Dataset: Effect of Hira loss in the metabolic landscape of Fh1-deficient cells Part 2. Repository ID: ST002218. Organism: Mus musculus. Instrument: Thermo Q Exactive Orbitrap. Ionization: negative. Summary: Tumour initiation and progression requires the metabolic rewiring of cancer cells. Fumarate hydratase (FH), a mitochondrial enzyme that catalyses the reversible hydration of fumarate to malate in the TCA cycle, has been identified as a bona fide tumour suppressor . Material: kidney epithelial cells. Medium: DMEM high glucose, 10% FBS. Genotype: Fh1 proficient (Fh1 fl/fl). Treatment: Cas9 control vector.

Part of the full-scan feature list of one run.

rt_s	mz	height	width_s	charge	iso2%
641	185.045	8.5e4	17	-	-
642	309.110	9.1e5	9	1	6
642	115.040	6.2e5	87	-	-
642	686.100	4.8e5	9	1	-
642	164.035	4.3e5	11	-	-
642	329.124	2.7e5	30	-	-
642	156.067	2.5e5	22	-	-
642	189.077	2.4e5	21	-	-
642	241.145	2.4e5	22	-	-
642	78.919	1.8e5	15	-	-
642	307.034	1.5e5	9	-	-
642	103.015	1.3e5	42	-	-
642	144.067	1.2e5	24	-	-
642	875.206	1.1e5	10	-	-
642	158.082	1.1e5	27	-	-
642	174.077	1.0e5	17	-	-
642	211.061	9.7e4	15	-	-
642	262.145	8.4e4	19	-	-
642	307.167	8.2e4	17	-	-
643	285.135	7.1e5	20	1	-
643	321.131	5.6e5	10	1	-
643	238.109	4.0e5	24	-	-
643	157.050	4.0e5	32	-	-
643	139.007	3.6e5	12	-	-
643	278.001	3.6e5	9	-	-
643	194.906	2.9e5	14	-	-
643	244.119	2.7e5	14	-	-
643	217.048	2.5e5	9	-	-
643	159.066	2.1e5	29	-	-
643	154.037	2.0e5	17	-	-
643	187.061	1.9e5	24	-	-
643	215.033	1.8e5	9	-	-
643	259.057	1.8e5	7	-	-
643	215.093	1.8e5	21	-	-
643	302.055	1.7e5	6	-	-
643	226.109	1.6e5	20	-	-
643	243.087	1.5e5	14	-	-
643	303.146	1.4e5	16	-	-
643	264.109	1.4e5	10	-	-
643	227.093	1.2e5	19	-	-
643	173.082	1.2e5	22	-	-
643	377.086	1.1e5	6	-	-
643	199.098	1.1e5	21	-	-
643	144.029	1.0e5	10	-	-
643	245.103	1.0e5	14	-	-
643	187.098	9.8e4	22	-	-
643	219.046	9.6e4	6	-	-
643	76.970	9.4e4	19	-	-
643	201.041	9.4e4	14	-	-
643	444.199	8.5e4	13	-	-
643	170.102	8.2e4	27	-	-
644	286.115	8.0e5	10	-	-
644	284.099	6.2e5	7	-	-
644	293.176	5.7e5	22	1	-
644	188.093	5.0e5	11	-	-
644	315.123	4.1e5	6	-	-
644	231.060	4.1e5	7	-	-
644	116.929	3.8e5	15	-	-
644	331.556	3.6e5	11	-	-
644	185.082	2.8e5	36	-	-
644	446.152	2.8e5	7	-	-
644	404.189	2.6e5	11	1	-
644	242.104	2.3e5	12	-	-
644	333.060	2.2e5	10	-	-
644	215.056	1.9e5	19	-	-
644	294.101	1.9e5	7	-	-
644	873.191	1.7e5	7	-	-
644	170.082	1.6e5	21	-	-
644	265.148	1.6e5	11	-	-
644	216.088	1.5e5	16	-	-
644	293.079	1.5e5	7	-	-
644	166.018	1.4e5	9	-	-
644	189.040	1.3e5	14	-	-
644	199.134	1.3e5	65	-	-
644	359.122	1.3e5	7	-	-
644	684.084	1.3e5	9	-	-
644	434.135	1.3e5	5	-	-
644	240.144	1.1e5	24	-	-
644	96.978	9.1e4	14	-	-
644	153.072	8.8e4	16	-	-
644	376.119	8.6e4	6	-	-
644	200.023	8.3e4	5	-	-
646	217.064	6.5e5	6	-	-
646	72.009	5.0e5	10	-	-
646	243.028	3.6e5	9	-	-
646	209.078	2.8e5	6	-	-
646	256.236	2.6e5	30	-	-
646	80.917	2.2e5	12	-	-
646	331.072	2.0e5	14	-	-
646	216.067	2.0e5	6	-	-
646	421.158	1.9e5	12	-	-
646	201.077	1.8e5	25	-	-
646	135.030	1.7e5	22	-	-
646	539.147	1.6e5	5	-	-
646	310.130	1.5e5	15	-	-
646	277.050	1.4e5	11	-	-
646	760.079	1.3e5	9	-	-
646	223.028	1.2e5	36	-	-
646	211.001	1.2e5	10	-	-
646	789.127	1.2e5	6	-	-
646	342.168	1.2e5	7	-	-
646	202.012	1.1e5	6	-	-
646	404.105	9.2e4	14	-	-
646	139.023	8.9e4	17	-	-
646	200.174	8.4e4	16	-	-
646	132.030	8.3e4	14	-	-
646	808.173	8.3e4	5	-	-
647	73.030	8.9e5	12	-	-
647	653.140	4.8e5	9	1	-
647	517.165	4.0e5	20	-	-
647	324.094	3.3e5	9	-	-
647	767.146	3.0e5	9	1	-
647	199.073	1.9e5	7	-	-
647	111.009	1.6e5	16	-	-
647	105.032	1.3e5	9	-	-
647	593.144	1.3e5	5	-	-
647	326.125	1.1e5	20	-	-
647	229.072	1.0e5	15	-	-
648	328.059	8.7e5	22	1	-
648	404.054	4.8e5	15	-	-
648	103.040	3.7e5	89	-	-
648	288.066	3.3e5	15	-	-
648	299.100	2.5e5	9	-	-
648	173.045	2.4e5	16	-	-
648	306.048	2.4e5	6	-	-
648	102.020	1.8e5	24	-	-
648	122.025	1.3e5	29	-	-
648	548.096	1.1e5	6	-	-
648	103.065	8.3e4	12	-	-
649	635.144	7.0e5	19	-	-
649	305.045	6.3e5	14	-	-
649	386.004	4.0e5	7	-	-
649	388.001	3.6e5	10	-	-
649	304.061	3.5e5	19	-	-
649	406.002	3.1e5	7	-	-
649	321.088	2.8e5	15	-	-
649	431.092	1.5e5	15	-	-
649	170.046	1.4e5	5	-	-
649	73.570	1.3e5	10	-	-
649	338.067	1.0e5	17	-	-
649	73.569	1.0e5	10	-	-
649	228.099	8.7e4	6	-	-
649	152.072	8.3e4	22	-	-
651	245.078	8.3e5	9	-	-
651	76.521	4.7e5	12	-	-
651	343.995	2.3e5	14	-	-
651	152.002	1.5e5	12	-	-
651	824.249	1.5e5	15	-	-
651	254.079	1.4e5	11	-	-
651	246.017	1.2e5	30	-	-
651	359.169	1.0e5	7	-	-
651	125.900	1.0e5	6	-	-
652	272.089	1.1e6	15	1	-
652	191.129	1.4e5	14	-	-
652	246.062	1.4e5	9	-	-
652	262.086	9.7e4	9	-	-
652	260.089	8.6e4	10	-	-
653	80.965	4.1e5	171	-	-
653	121.041	3.4e5	45	-	-
653	636.146	2.3e5	9	-	-
653	130.095	1.8e5	10	-	-
653	234.158	1.6e5	35	-	-
653	877.159	1.3e5	9	-	-
653	581.189	9.8e4	6	-	-
653	210.089	9.7e4	7	-	-
654	418.070	3.0e5	14	-	-
654	306.019	2.6e5	12	-	-
656	103.059	1.1e6	5	1	-
656	225.099	3.2e5	10	-	-
656	153.036	1.5e5	14	-	-
657	146.038	1.1e6	14	-	-
657	146.063	1.1e6	9	-	-
657	809.157	1.1e6	11	1	-
657	146.024	5.2e5	10	-	-
657	96.009	4.6e5	226	-	-
657	543.115	3.8e5	10	-	-
657	257.078	3.4e5	6	-	-
657	102.059	2.0e5	10	-	-
657	146.017	1.9e5	7	-	-
658	110.985	7.6e5	11	-	-
658	129.020	6.5e5	10	-	-
658	295.094	4.5e5	11	-	-
658	361.102	4.4e5	10	-	-
658	258.038	4.3e5	10	-	-
658	152.035	3.5e5	225	-	-
658	425.137	3.0e5	6	-	-
658	221.182	2.8e5	82	-	-
658	429.105	2.2e5	6	-	-
658	99.045	2.0e5	39	-	-
658	78.959	1.9e5	9	-	-
658	434.088	1.8e5	7	-	-
658	497.093	1.8e5	10	-	-
658	129.032	1.6e5	7	-	-
659	293.100	1.2e6	11	-	-
659	335.075	9.1e5	9	-	-
659	383.084	4.8e5	9	-	-
659	91.040	3.9e5	225	-	-
659	188.963	2.0e5	7	-	-
659	103.053	8.3e4	7	-	-
660	275.089	1.0e6	10	1	-
660	357.134	1.0e6	12	1	-
660	168.028	9.8e5	14	-	-
660	100.041	2.1e5	90	-	-
660	86.025	2.0e5	67	-	-
662	475.112	4.3e5	14	-	-
662	146.035	3.9e5	10	-	-
662	260.023	3.4e5	11	-	-
662	244.023	2.8e5	14	-	-
662	245.971	2.7e5	14	-	-
662	146.014	2.0e5	4	-	-
662	128.029	1.9e5	14	-	-
662	144.067	1.8e5	11	-	-
662	266.005	1.3e5	4	-	-
663	307.115	4.5e5	9	-	-
663	462.150	2.4e5	5	-	-
663	337.063	2.2e5	5	-	-
663	248.078	1.8e5	7	-	-
663	139.007	1.4e5	4	-	-
663	71.014	1.2e5	9	-	-
664	488.162	8.0e5	9	1	-
664	267.072	3.9e5	9	-	-
664	554.177	3.4e5	5	-	-
664	232.059	2.4e5	9	-	-
664	245.033	1.0e5	6	-	-
665	74.025	5.6e5	6	-	-
665	175.025	3.7e5	7	-	-
665	187.072	3.7e5	7	-	-
665	116.035	3.3e5	64	-	-
665	476.165	2.6e5	4	-	-
665	185.057	2.0e5	9	-	-
665	737.245	1.7e5	4	-	-
665	269.076	1.4e5	5	-	-
665	203.067	1.3e5	7	-	-
665	611.199	8.5e4	12	-	-
667	659.232	3.6e5	5	-	-
667	95.962	2.7e5	6	-	-
667	204.051	2.1e5	9	-	-
667	117.056	1.6e5	14	-	-
667	229.083	1.4e5	5	-	-
667	239.129	8.2e4	9	-	-
668	430.160	5.6e5	9	1	-
668	131.083	5.2e5	9	-	-
668	243.062	2.4e5	7	-	-
668	842.300	1.6e5	5	-	-
668	351.094	1.2e5	6	-	-
668	613.226	9.8e4	6	-	-
668	262.070	8.6e4	7	-	-
669	73.030	8.2e5	5	-	-
669	174.088	6.7e5	9	-	-
669	129.541	1.2e5	5	-	-
669	855.275	1.2e5	11	-	-
669	183.102	8.4e4	7	-	-
670	489.143	6.7e5	19	1	-
670	487.181	6.4e5	7	1	-
670	695.245	4.9e5	7	1	-
670	217.083	2.7e5	14	-	-
670	163.062	2.3e5	66	-	-
670	878.312	2.1e5	7	-	-
670	182.050	2.1e5	12	-	-
670	670.248	1.6e5	7	-	-
670	112.986	1.5e5	7	-	-
670	357.155	1.0e5	5	-	-
672	115.004	1.0e6	4	-	-
672	218.035	5.2e5	14	-	-
672	138.980	2.9e5	12	-	-
672	260.089	1.8e5	10	-	-
672	245.056	1.7e5	12	-	-
672	220.032	1.5e5	11	-	-
672	445.091	1.2e5	6	-	-
672	199.097	9.3e4	7	-	-
672	126.056	8.4e4	9	-	-
672	180.067	8.4e4	11	-	-
673	114.020	1.1e6	5	-	-
673	73.030	9.4e5	20	-	-
673	731.258	7.4e5	7	1	-
673	200.069	6.5e5	12	-	-
673	85.030	5.0e5	42	-	-
673	229.059	4.7e5	11	-	-
673	98.974	3.3e5	12	-	-
673	96.973	2.8e5	11	1	-
673	349.121	2.6e5	31	-	-
673	96.966	2.6e5	15	-	-
673	306.053	2.3e5	12	-	-
673	141.092	2.0e5	59	-	-
673	610.192	1.9e5	9	-	-
673	411.131	1.8e5	9	-	-
673	337.094	1.8e5	10	-	-
673	793.258	1.8e5	5	-	-
673	425.147	1.7e5	6	-	-
673	672.209	1.6e5	10	-	-
673	155.983	1.6e5	9	-	-
673	119.071	1.1e5	63	-	-
673	576.213	1.1e5	6	-	-
673	149.043	1.1e5	7	-	-
673	125.001	1.0e5	9	-	-
673	392.137	9.2e4	9	-	-
673	118.952	9.1e4	7	-	-
674	242.080	1.1e6	14	1	10
674	154.027	6.7e5	14	-	-
674	132.046	5.4e5	10	-	-
674	74.991	2.4e5	137	-	-
674	132.012	2.1e5	6	-	-
674	225.065	1.8e5	12	-	-
674	96.979	1.8e5	6	-	-
674	131.987	1.7e5	11	-	-
674	177.092	1.4e5	46	-	-
674	167.035	1.2e5	16	-	-
674	183.056	1.2e5	12	-	-
675	84.009	8.3e5	47	-	-
675	681.230	7.3e5	11	1	-
675	864.297	3.3e5	11	1	-
675	166.027	2.8e5	12	-	-
675	109.041	1.6e5	7	-	-
675	329.031	1.4e5	9	-	-
675	254.698	9.8e4	6	-	-
677	382.551	5.3e5	14	2	-
677	133.027	5.0e5	10	-	-
677	160.061	4.5e5	9	-	-
677	766.109	3.9e5	12	1	-
677	448.134	1.9e5	7	-	-
677	153.015	1.4e5	10	-	-
677	498.163	1.2e5	7	-	-
677	124.122	1.2e5	55	-	-
677	645.216	9.8e4	10	-	-
678	631.201	5.7e5	9	1	-
678	814.268	4.3e5	7	1	-
678	291.084	2.2e5	7	-	-
678	154.012	2.2e5	10	-	-
678	805.247	1.1e5	11	-	-
679	287.050	3.6e5	9	-	-
679	474.147	2.4e5	15	-	-
679	423.030	2.1e5	13	-	-
679	71.014	2.0e5	21	-	-
679	213.017	1.2e5	7	-	-
679	132.020	1.2e5	7	-	-
679	343.118	8.7e4	7	-	-
679	272.054	8.3e4	9	-	-
680	265.068	2.3e5	9	-	-
680	657.214	1.4e5	10	-	-
680	209.012	1.1e5	5	-	-
682	273.038	4.8e5	9	-	-
682	80.965	3.3e5	54	-	-
682	703.211	8.8e4	14	-	-
682	653.183	8.2e4	5	-	-
683	343.091	2.3e5	10	-	-
683	169.066	9.0e4	35	-	-
683	196.073	8.6e4	15	-	-
684	84.009	7.5e5	6	-	-
684	130.051	5.1e5	11	-	-
684	159.030	1.1e5	11	-	-
684	219.164	1.0e5	27	-	-
685	334.126	3.0e5	10	-	-
685	524.175	1.9e5	22	-	-
685	707.243	1.3e5	9	-	-
685	185.118	9.9e4	40	-	-
685	112.999	9.3e4	46	-	-
685	632.174	8.7e4	10	-	-
685	241.218	8.5e4	39	-	-
687	243.099	7.4e5	11	1	-
687	341.109	5.2e5	25	-	-
687	214.049	1.9e5	9	-	-
687	337.079	1.7e5	20	-	-
687	127.051	1.5e5	10	-	-
687	520.145	1.3e5	18	-	-
687	576.213	1.1e5	13	-	-
687	570.174	9.8e4	10	-	-
688	449.108	2.4e5	15	-	-
688	110.025	1.5e5	59	-	-
688	283.105	1.3e5	14	-	-
688	180.952	1.2e5	19	-	-
688	244.171	9.3e4	20	-	-
688	194.082	8.3e4	28	-	-
689	217.083	5.9e5	10	1	4
689	90.971	1.3e5	49	-	-
689	199.134	9.8e4	35	-	-
689	264.161	8.5e4	34	-	-
690	98.025	7.8e5	11	-	-
690	183.082	2.2e5	16	-	-
690	144.030	1.4e5	9	-	-
690	135.030	1.0e5	15	-	-
692	173.009	1.9e5	10	-	-
693	202.036	3.7e5	10	-	-
693	148.044	1.2e5	21	-	-
693	248.078	1.1e5	10	-	-
693	283.098	1.0e5	14	-	-
694	363.099	1.7e5	14	-	-
694	317.114	9.3e4	11	-	-
695	112.041	1.0e6	13	1	-
695	98.025	8.2e5	30	-	-
695	346.056	7.8e5	20	1	-
695	190.018	6.9e5	11	-	-
695	269.089	5.8e5	11	1	-
695	280.104	5.1e5	11	1	-
695	224.023	3.3e5	9	-	-
695	156.030	1.7e5	13	-	-
695	109.041	1.2e5	19	-	-
695	288.084	1.1e5	9	-	-
697	185.057	1.1e6	11	1	8
697	87.009	7.9e5	30	-	-
697	386.134	2.1e5	9	-	-
